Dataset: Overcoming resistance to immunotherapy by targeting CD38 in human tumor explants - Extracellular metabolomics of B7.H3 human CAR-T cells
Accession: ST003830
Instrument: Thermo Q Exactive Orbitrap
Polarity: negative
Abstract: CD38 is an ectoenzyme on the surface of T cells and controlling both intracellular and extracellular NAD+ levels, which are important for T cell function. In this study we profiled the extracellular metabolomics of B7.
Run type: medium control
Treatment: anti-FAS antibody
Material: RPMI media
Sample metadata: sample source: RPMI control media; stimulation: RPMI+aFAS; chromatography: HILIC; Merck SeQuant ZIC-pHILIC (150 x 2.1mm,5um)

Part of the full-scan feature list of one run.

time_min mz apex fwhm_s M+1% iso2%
7.75 305.032 6.3e5 16 - -
7.75 406.062 5.9e5 14 - -
7.75 533.161 4.0e5 15 - -
7.75 328.048 3.7e5 10 - -
7.75 450.089 2.9e5 10 - -
7.75 429.078 2.5e5 10 45 -
7.77 135.045 1.2e6 48 - -
7.77 170.046 7.9e5 21 - -
7.79 304.048 2.0e6 13 - -
7.79 142.014 1.3e6 30 - -
7.79 194.905 9.0e5 23 - -
7.79 405.078 6.6e5 10 - -
7.79 364.001 6.3e5 13 - -
7.79 460.090 5.9e5 10 - -
7.79 294.009 5.8e5 10 - -
7.79 303.051 5.2e5 10 - -
7.79 371.986 4.4e5 10 - -
7.79 224.002 3.1e5 12 - -
7.79 294.082 2.4e5 8 - -
7.80 300.039 1.3e6 51 11 -
7.80 364.052 4.8e5 13 - -
7.80 196.061 3.2e5 22 - -
7.82 381.078 2.2e6 31 13 -
7.82 382.062 8.2e5 33 - -
7.82 235.045 6.7e5 30 - -
7.82 322.077 3.7e5 14 - -
7.82 330.046 3.4e5 18 - -
7.82 351.141 2.9e5 13 - -
7.84 233.030 2.2e6 17 10 -
7.84 390.048 3.3e5 16 - -
7.84 475.019 2.9e5 10 - -
7.84 530.167 2.3e5 10 - -
7.86 170.997 1.6e6 12 - -
7.86 135.945 7.8e5 50 - -
7.86 360.011 6.9e5 14 - -
7.86 402.085 4.5e5 12 - -
7.86 116.928 3.8e5 43 - -
7.86 438.984 3.2e5 12 - -
7.86 394.098 2.8e5 16 - -
7.86 122.975 2.7e5 40 - -
7.86 382.955 2.5e5 5 - -
7.88 187.024 1.8e6 16 - -
7.88 448.114 1.6e6 15 - -
7.88 261.108 6.9e5 17 - -
7.88 573.075 6.5e5 16 26 -
7.88 397.042 5.2e5 10 - -
7.88 371.045 5.0e5 12 - -
7.88 397.116 4.9e5 10 - -
7.88 572.078 4.8e5 20 - -
7.88 222.098 3.3e5 13 - -
7.88 396.046 3.1e5 7 - -
7.88 407.100 2.6e5 10 - -
7.90 421.079 1.9e6 14 17 -
7.90 439.089 1.3e6 20 18 -
7.90 162.040 1.0e6 25 - -
7.90 571.075 7.0e5 21 - -
7.90 420.082 4.7e5 15 - -
7.90 387.056 4.3e5 32 - -
7.90 438.093 3.3e5 24 - -
7.90 115.020 3.0e5 15 - -
7.92 471.078 2.2e6 18 - -
7.92 378.072 1.6e6 23 - -
7.92 465.105 8.3e5 22 - -
7.92 227.078 6.6e5 12 - -
7.92 232.924 5.9e5 8 - -
7.92 103.999 5.6e5 62 - -
7.92 234.061 5.6e5 40 - -
7.92 406.079 5.5e5 25 - -
7.92 531.126 3.5e5 9 - -
7.92 137.940 3.1e5 48 - -
7.92 550.057 2.5e5 22 - -
7.92 496.054 2.5e5 23 - -
7.92 656.154 2.5e5 7 - -
7.92 435.095 2.4e5 22 - -
7.92 283.068 2.4e5 24 - -
7.92 637.161 2.4e5 9 - -
7.94 165.040 1.0e6 25 - -
7.94 380.072 9.5e5 21 - -
7.94 481.117 9.4e5 12 - -
7.94 218.030 7.0e5 43 - -
7.94 308.098 6.1e5 21 - -
7.94 453.105 4.1e5 22 - -
7.94 365.090 3.5e5 22 - -
7.94 423.094 3.5e5 18 - -
7.94 657.151 3.4e5 13 - -
7.94 288.053 3.2e5 25 - -
7.94 327.037 2.9e5 22 - -
7.96 307.083 7.4e5 25 - -
7.96 187.041 6.0e5 20 - -
7.96 480.120 5.1e5 12 - -
7.96 377.072 3.6e5 21 - -
7.96 425.109 2.9e5 14 - -
7.96 371.082 2.8e5 23 - -
7.96 127.040 2.6e5 62 - -
7.98 468.103 2.3e6 17 - -
7.98 367.069 1.7e6 18 - -
7.98 337.094 1.4e6 14 15 -
7.98 367.086 1.3e6 13 - -
7.98 549.055 1.0e6 23 - -
7.98 317.051 9.6e5 20 - -
